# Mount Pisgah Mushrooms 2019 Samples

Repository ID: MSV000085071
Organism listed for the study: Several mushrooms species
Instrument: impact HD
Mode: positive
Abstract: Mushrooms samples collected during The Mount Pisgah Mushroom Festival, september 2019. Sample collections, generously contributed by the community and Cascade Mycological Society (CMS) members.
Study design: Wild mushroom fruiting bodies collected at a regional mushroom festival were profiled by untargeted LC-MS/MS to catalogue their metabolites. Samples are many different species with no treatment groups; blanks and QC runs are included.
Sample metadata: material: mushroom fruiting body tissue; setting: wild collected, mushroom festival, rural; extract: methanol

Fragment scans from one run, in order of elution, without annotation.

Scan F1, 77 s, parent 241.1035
Mass,abundance
224.133,31
223.165,38
223.128,149
205.151,24
205.116,155
197.110,57
195.129,26
194.080,24
193.149,27
181.114,120
177.120,52
177.083,33
177.045,33
167.056,21
165.119,23
164.105,38
163.103,338
152.109,24
151.102,30
149.048,40
148.078,20
138.061,22
137.086,31
135.073,130
134.074,999
130.062,32
122.074,22
119.050,32
117.046,23
108.044,24
106.040,23
94.038,22
84.054,130
82.037,21
81.029,24
80.021,31

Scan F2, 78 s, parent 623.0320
Mass,abundance
623.032,999
558.016,242
541.004,78
540.004,783
478.982,41
477.985,291
475.990,176
457.977,43
455.982,141
415.967,105
413.973,100
395.957,37
393.962,158
353.945,43
351.953,63
331.944,103
290.913,38
289.931,44

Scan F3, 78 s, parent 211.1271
Mass,abundance
211.128,59
195.127,15
194.123,20
193.116,130
182.084,13
181.079,16
166.124,18
166.067,16
165.119,57
165.083,13
153.043,11
152.105,75
151.102,999
146.039,11
138.093,11
138.033,10
137.083,13
136.078,307
135.069,12
123.068,24
122.059,26
121.051,28
108.045,10
91.028,18

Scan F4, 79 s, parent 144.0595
Mass,abundance
144.058,999
142.043,187
129.034,114
128.027,186
127.029,142
118.046,169
117.043,443
117.036,408
116.037,147
115.030,771
113.005,60
105.020,74
95.020,53
91.028,279
90.021,57
85.038,135
79.026,116
77.009,51
67.023,52

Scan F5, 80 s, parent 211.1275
Mass,abundance
211.129,44
195.131,12
194.122,16
193.115,133
165.120,45
152.105,67
151.102,999
137.083,28
136.077,288
135.069,37
123.068,44
122.061,28
109.053,14
95.035,18
84.054,11

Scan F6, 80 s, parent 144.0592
Mass,abundance
144.058,999
142.043,134
129.032,38
128.028,106
127.029,121
118.040,89
117.034,299
116.034,132
115.029,687
102.012,29
91.028,265
90.019,94
89.012,56
84.054,28
79.027,63
77.011,37
65.011,28

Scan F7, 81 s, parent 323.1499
Mass,abundance
323.150,30
321.137,36
305.141,54
304.159,52
288.111,38
286.157,40
280.191,42
278.172,133
276.114,82
262.133,31
260.156,53
251.160,94
244.141,59
234.152,47
233.149,39
233.021,30
187.105,37
186.094,36
186.073,44
185.088,47
183.016,32
174.056,48
167.048,68
156.058,60
153.022,56
148.055,51
145.064,160
144.059,999
136.999,59
132.057,32
127.051,30
127.016,32
119.062,32
102.961,31
98.035,48
95.033,51

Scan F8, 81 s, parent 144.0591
Mass,abundance
144.059,999
142.043,143
129.033,48
128.028,108
127.031,147
126.023,20
119.035,13
118.041,90
117.035,543
116.036,126
115.030,729
106.023,12
105.020,35
103.028,27
95.028,12
92.030,21
91.028,267
90.019,56
89.009,36
85.037,28
81.040,19
79.027,20
77.010,56

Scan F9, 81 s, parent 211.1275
Mass,abundance
211.126,64
194.120,16
193.116,136
165.119,51
152.106,67
151.102,999
137.082,30
136.077,281
135.069,28
123.068,29
122.061,21
121.053,20
109.051,19
95.034,10

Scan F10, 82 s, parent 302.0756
Mass,abundance
283.151,50
265.139,42
256.068,44
247.129,31
240.074,45
237.143,31
230.140,32
229.141,74
219.131,37
166.068,49
163.066,38
161.088,48
158.097,37
157.056,36
155.037,30
150.034,110
148.055,44
145.062,44
144.059,999
140.119,31
138.034,47
130.025,49
128.047,30
124.054,71
122.073,33
112.015,40
111.021,33
110.071,33
110.046,42
109.052,35
108.019,36
105.044,316
102.029,39
84.016,60
83.022,45
70.036,55

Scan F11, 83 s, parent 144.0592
Mass,abundance
144.059,999
142.043,162
141.033,23
134.036,10
129.034,58
128.036,74
127.032,137
126.021,17
119.044,15
118.041,82
117.036,510
116.033,142
115.030,706
105.022,12
104.024,22
103.029,52
102.020,18
95.022,21
91.027,285
90.020,63
89.011,38
85.037,21
81.043,11
79.026,13
78.017,10
77.010,41

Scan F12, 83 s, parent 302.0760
Mass,abundance
283.154,44
256.068,67
254.068,59
240.074,33
229.138,36
213.122,90
212.076,37
194.063,68
176.052,67
168.049,40
161.084,63
158.095,36
152.051,65
151.024,36
150.034,90
148.052,58
146.039,37
144.059,999
142.028,37
138.031,45
137.024,39
134.040,55
130.026,33
124.053,56
122.036,45
114.028,34
110.037,50
109.041,35
105.045,505
103.029,34
102.029,72
96.018,42
94.038,80
86.069,37
84.017,78
70.036,50

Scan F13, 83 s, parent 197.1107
Mass,abundance
197.113,69
181.119,48
179.134,67
179.100,47
154.054,128
153.080,41
151.104,49
150.091,51
147.072,35
137.086,409
135.033,35
134.074,999
132.057,74
126.055,35
122.057,53
121.049,43
119.049,77
115.030,71
109.052,87
107.043,43
106.040,40
96.055,41
95.036,47
94.039,40
84.053,269
83.032,67
82.037,49
81.027,48
80.021,52
77.009,38

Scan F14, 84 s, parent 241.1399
Mass,abundance
241.139,289
223.165,39
223.128,178
206.122,29
205.116,264
197.112,94
195.131,22
191.134,21
181.115,184
181.079,20
179.136,36
179.099,35
177.083,49
175.101,31
168.065,22
165.118,21
164.108,55
163.103,470
163.069,39
152.085,24
149.087,24
149.050,21
137.085,47
135.073,147
134.074,999
130.063,21
123.071,24
120.055,27
119.051,31
117.044,25
109.050,31
94.042,27
84.999,21
84.054,159
82.037,21
80.021,32

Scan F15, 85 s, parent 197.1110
Mass,abundance
197.107,45
195.129,46
181.116,89
179.134,51
179.099,57
154.054,110
154.034,36
150.032,35
139.065,37
137.085,284
136.094,53
135.035,48
134.074,999
119.051,90
118.041,59
109.051,122
106.039,45
96.054,73
93.040,39
85.059,42
84.053,120
83.032,40
82.036,44
80.021,103
67.028,41

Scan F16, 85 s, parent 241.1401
Mass,abundance
241.140,258
224.131,15
223.129,172
222.094,16
206.118,19
205.117,195
197.111,85
182.119,31
181.115,175
180.085,15
179.099,43
177.124,35
177.083,47
164.107,63
163.103,417
163.067,30
152.085,16
151.101,16
137.085,53
135.073,170
134.074,999
133.056,23
132.060,20
130.064,37
122.062,16
121.050,17
120.056,24
119.059,17
117.046,18
107.039,17
106.041,31
85.001,48
84.053,148
83.022,21
80.023,15
79.026,17

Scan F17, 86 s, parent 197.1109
Mass,abundance
197.111,59
195.132,29
181.112,36
179.134,70
166.125,68
154.052,95
153.045,31
152.083,26
152.047,27
150.072,24
137.084,133
135.078,57
134.074,999
132.056,53
130.063,31
123.065,45
120.020,24
119.052,68
118.042,58
117.046,42
109.051,117
108.056,26
107.042,32
106.040,93
96.052,33
95.033,39
93.049,36
91.028,39
85.059,28
85.039,31
84.054,215
82.037,45
80.021,91
77.010,30
68.021,31

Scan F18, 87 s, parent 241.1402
Mass,abundance
241.140,234
224.134,18
223.129,126
206.118,22
205.116,141
197.111,97
195.131,17
195.095,18
182.122,17
182.078,21
181.115,154
179.098,43
177.117,17
177.083,41
164.106,40
163.103,488
153.082,14
151.104,13
148.080,14
137.084,34
136.076,17
135.074,158
134.074,999
132.059,13
130.064,25
124.088,20
121.053,17
120.057,21
119.048,20
109.051,17
106.039,17
94.039,23
85.002,29
84.053,229
82.035,16
80.022,18

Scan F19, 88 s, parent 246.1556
Mass,abundance
246.155,132
202.067,23
199.090,158
187.078,95
185.060,51
171.016,26
169.077,25
169.044,30
166.064,24
160.023,64
158.043,26
157.041,104
156.060,71
156.039,31
146.037,38
144.079,108
143.023,87
142.069,21
141.001,21
139.028,24
138.070,38
130.040,30
129.049,27
125.048,22
120.055,31
119.047,24
114.101,22
114.010,27
111.030,41
105.045,33
97.014,23
86.071,70
85.038,40
85.001,999
84.053,48
83.019,41

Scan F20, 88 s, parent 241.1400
Mass,abundance
241.140,172
224.131,16
223.165,11
223.128,144
206.123,22
205.116,128
197.110,72
195.132,12
182.118,14
181.114,128
180.086,10
179.097,22
177.122,23
177.084,51
168.069,17
164.105,34
163.103,373
152.086,18
151.104,10
149.084,20
149.050,12
137.084,37
136.077,10
135.074,129
134.074,999
130.063,45
119.050,22
117.044,10
109.049,21
106.040,25
94.039,20
85.055,13
85.001,14
84.053,167
82.038,22
80.023,22

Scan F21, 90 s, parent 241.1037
Mass,abundance
224.131,19
223.128,105
206.117,13
205.116,81
197.110,58
182.119,18
181.115,92
179.099,17
177.119,15
177.083,28
164.107,33
163.103,279
152.087,10
151.102,15
137.086,29
135.074,117
134.074,999
132.059,18
130.063,31
124.089,11
121.052,10
120.055,15
119.047,14
118.041,11
117.046,11
106.040,28
94.039,20
85.056,10
84.054,165
82.037,23
80.023,18

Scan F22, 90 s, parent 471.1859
Mass,abundance
328.104,72
327.102,303
324.057,98
315.103,37
310.090,27
309.090,160
297.087,35
265.098,33
249.089,22
247.088,19
237.049,81
225.050,18
221.043,24
220.042,82
219.038,999
215.123,18
207.039,179
203.032,32
202.030,67
201.026,860
197.109,51
189.026,247
187.006,18
185.029,31
184.020,43
183.014,689
171.013,227
167.065,20
166.007,22
165.001,346
157.034,37
153.002,150
139.023,37
134.075,45
118.992,23
98.949,20

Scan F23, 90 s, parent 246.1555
Mass,abundance
246.156,39
199.090,53
187.078,114
185.066,26
183.026,30
177.025,37
168.064,38
165.042,27
160.023,110
158.042,22
157.040,63
156.061,42
155.035,43
153.081,23
151.022,26
146.040,25
144.080,42
144.060,49
143.024,34
141.001,31
138.070,22
134.070,34
130.045,29
129.047,38
128.047,26
123.056,36
119.031,29
118.919,22
114.013,57
103.052,26
86.005,36
85.041,23
85.001,999
83.024,36
69.040,23

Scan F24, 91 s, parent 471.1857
Mass,abundance
343.193,17
328.101,60
327.102,302
315.102,28
310.091,25
309.090,152
297.089,44
291.076,20
283.114,19
237.051,71
221.047,17
220.041,133
219.038,984
207.038,138
203.043,31
202.029,79
201.026,999
197.112,46
189.026,172
184.017,62
183.014,767
175.045,19
172.015,24
171.014,166
166.006,24
165.003,288
157.032,29
155.017,26
154.004,19
153.002,122
147.053,17
139.019,49
137.004,34
134.075,32
121.009,23
118.995,22

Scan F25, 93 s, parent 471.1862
Mass,abundance
345.118,19
328.104,46
327.101,273
310.092,40
309.091,137
291.079,20
265.097,35
247.086,30
243.038,14
237.050,95
221.048,31
220.041,88
219.038,999
207.036,84
205.018,15
203.100,15
203.039,24
202.030,84
201.026,981
197.112,37
189.027,82
185.031,31
184.018,42
183.014,809
175.045,15
171.014,133
166.006,31
165.003,350
157.035,17
155.017,14
153.001,116
139.021,27
137.005,29
134.075,15
118.993,29
98.951,19

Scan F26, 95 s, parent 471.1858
Mass,abundance
345.113,20
328.106,50
327.100,266
310.091,25
309.089,125
291.078,11
265.094,29
261.050,15
247.086,21
237.049,71
223.029,13
221.049,32
220.041,77
219.038,999
217.076,12
207.037,63
203.041,67
202.030,96
201.026,961
197.111,51
189.026,58
185.032,28
184.018,75
183.015,679
171.014,62
166.004,20
165.002,294
157.032,34
155.016,12
153.003,91
139.021,44
134.073,20
121.009,25
118.992,33
116.962,17
70.034,10

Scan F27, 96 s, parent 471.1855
Mass,abundance
343.192,19
329.112,14
328.105,36
327.102,206
311.101,13
310.091,21
309.090,91
265.099,15
247.086,20
243.039,15
237.051,79
229.102,12
221.050,36
220.041,66
219.038,999
207.038,30
203.041,61
202.030,78
201.026,810
197.111,32
189.026,46
187.008,13
185.029,42
184.020,70
183.014,623
173.031,14
171.013,51
166.006,23
165.002,250
159.013,17
155.019,21
153.002,38
139.022,13
137.004,18
121.007,18
118.994,22

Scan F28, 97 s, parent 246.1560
Mass,abundance
246.154,91
232.110,23
226.072,24
216.051,22
203.066,91
201.025,28
187.078,137
185.053,48
184.073,28
160.022,107
157.057,27
156.058,28
154.050,41
144.079,67
131.034,23
130.043,57
129.049,30
129.000,23
128.046,31
127.027,24
124.995,22
121.057,27
118.040,25
114.013,72
105.049,27
100.907,28
98.037,32
95.058,23
85.998,23
85.038,87
85.001,999
84.934,47
84.054,23
81.043,26

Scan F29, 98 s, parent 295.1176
Mass,abundance
252.156,261
234.100,64
232.082,160
230.103,83
221.150,61
216.087,47
200.089,46
188.089,153
188.054,34
186.074,226
170.075,69
168.064,49
167.061,37
166.068,157
160.091,37
156.058,53
149.039,42
146.041,40
144.060,81
137.056,56
137.025,142
136.053,410
134.074,43
131.026,92
130.028,59
121.060,105
121.041,41
120.057,999
119.046,37
110.046,306
105.045,67
103.028,63
95.059,36
95.033,48
91.027,65
84.017,145

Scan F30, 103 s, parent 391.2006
Mass,abundance
373.192,34
357.190,19
356.180,34
355.177,311
337.168,51
309.167,26
308.156,36
307.154,287
258.124,21
248.136,93
243.087,23
242.089,44
231.126,114
230.123,999
229.139,39
217.069,21
216.105,26
213.120,31
212.113,165
196.115,26
194.099,66
194.063,28
184.080,27
170.100,32
170.060,38
164.087,111
156.046,18
144.060,18
142.029,28
140.086,21
130.023,17
128.083,38
116.047,64
114.031,21
105.045,18
86.068,21

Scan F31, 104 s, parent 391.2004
Mass,abundance
374.192,17
373.190,71
356.180,46
355.178,225
337.167,40
309.173,24
308.156,44
307.155,348
258.121,20
248.137,47
242.087,26
231.127,121
230.124,999
229.138,43
214.129,15
213.120,37
212.111,201
210.100,19
196.117,20
194.100,67
184.079,22
182.102,19
170.100,23
164.086,71
159.071,19
156.048,17
146.037,17
144.043,18
140.087,24
128.085,35
124.088,19
116.047,74
114.031,15
98.071,30
96.018,30
86.070,21

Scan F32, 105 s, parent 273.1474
Mass,abundance
273.149,137
271.148,19
271.020,21
255.156,19
255.105,20
240.972,20
237.142,20
219.134,15
214.127,46
213.122,126
210.133,18
207.140,16
192.082,17
188.051,28
185.080,18
184.075,27
168.083,23
154.055,23
146.040,44
144.058,37
142.063,15
139.100,17
137.023,18
129.050,15
124.048,15
116.047,17
112.052,33
109.050,33
107.034,20
106.048,73
105.045,999
105.020,35
103.028,63
84.054,22
79.025,48

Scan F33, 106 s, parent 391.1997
Mass,abundance
391.204,43
373.188,49
356.183,55
355.177,268
337.168,22
308.154,53
307.154,329
270.170,24
260.097,30
248.134,60
242.087,54
231.128,140
230.123,999
229.138,91
214.125,29
213.114,26
212.111,202
195.101,30
194.100,59
184.081,51
182.100,22
170.063,26
168.084,47
166.101,39
164.089,102
156.050,22
144.045,24
140.085,26
140.048,22
128.083,44
116.047,82
110.046,28
99.018,30
98.070,30
86.069,36
70.036,28

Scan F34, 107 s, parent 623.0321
Mass,abundance
623.032,999
558.013,276
541.005,114
540.004,808
478.981,46
477.986,314
475.990,202
457.978,47
455.983,163
415.968,110
413.971,89
393.963,188
353.949,51
351.951,79
333.940,39
331.942,96
289.932,55
125.967,42

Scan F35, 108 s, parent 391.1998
Mass,abundance
373.193,53
357.184,26
355.178,248
337.167,58
308.152,37
307.155,298
270.170,39
260.092,26
249.130,25
248.136,56
242.090,61
231.127,120
230.123,999
229.137,42
212.112,172
198.096,24
196.111,23
194.099,64
194.061,27
184.080,31
170.093,40
170.061,32
170.038,37
168.086,34
165.088,28
164.087,137
161.048,27
144.045,26
136.040,23
130.064,26
129.082,29
128.082,24
116.046,110
110.046,39
98.074,28
86.070,33

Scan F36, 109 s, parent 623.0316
Mass,abundance
623.031,999
558.014,267
541.007,93
540.004,753
477.985,311
475.989,139
457.976,46
455.983,164
415.966,105
413.971,117
393.963,140
351.949,60
331.943,86
291.926,38

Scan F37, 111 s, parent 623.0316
Mass,abundance
623.031,999
558.015,293
541.007,78
540.003,860
478.981,37
477.984,292
475.991,190
457.978,45
455.983,142
415.967,114
413.971,103
395.963,53
393.964,198
373.958,46
351.950,99
333.945,44
331.944,90
291.928,38
289.929,43
287.936,39
245.921,38

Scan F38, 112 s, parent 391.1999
Mass,abundance
373.190,52
356.178,70
355.178,253
337.162,73
310.141,35
308.158,41
307.153,266
270.164,59
248.134,84
242.086,63
233.112,35
231.126,167
230.123,999
229.141,74
213.120,37
212.111,217
201.112,41
196.116,40
194.101,52
194.063,48
184.079,60
180.049,36
170.063,54
170.037,50
168.081,35
164.087,78
159.071,40
158.096,35
146.034,39
144.041,36
136.059,34
131.066,34
116.048,57
112.015,64
105.046,37
86.070,54

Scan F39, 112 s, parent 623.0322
Mass,abundance
623.032,999
558.016,242
541.007,106
540.004,806
477.985,286
475.991,142
457.979,56
455.982,167
415.966,143
413.971,99
395.961,44
393.963,207
351.953,63
349.956,37
333.939,49
331.944,75
290.917,47
289.931,45
125.971,38

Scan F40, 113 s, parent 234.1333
Mass,abundance
234.134,999
232.085,10
222.005,14
216.124,9
198.098,9
176.125,15
153.071,9
146.074,41
146.041,14
145.055,9
137.085,28
137.007,11
135.059,15
134.071,52
133.066,270
132.058,91
118.042,12
114.031,16
103.029,10
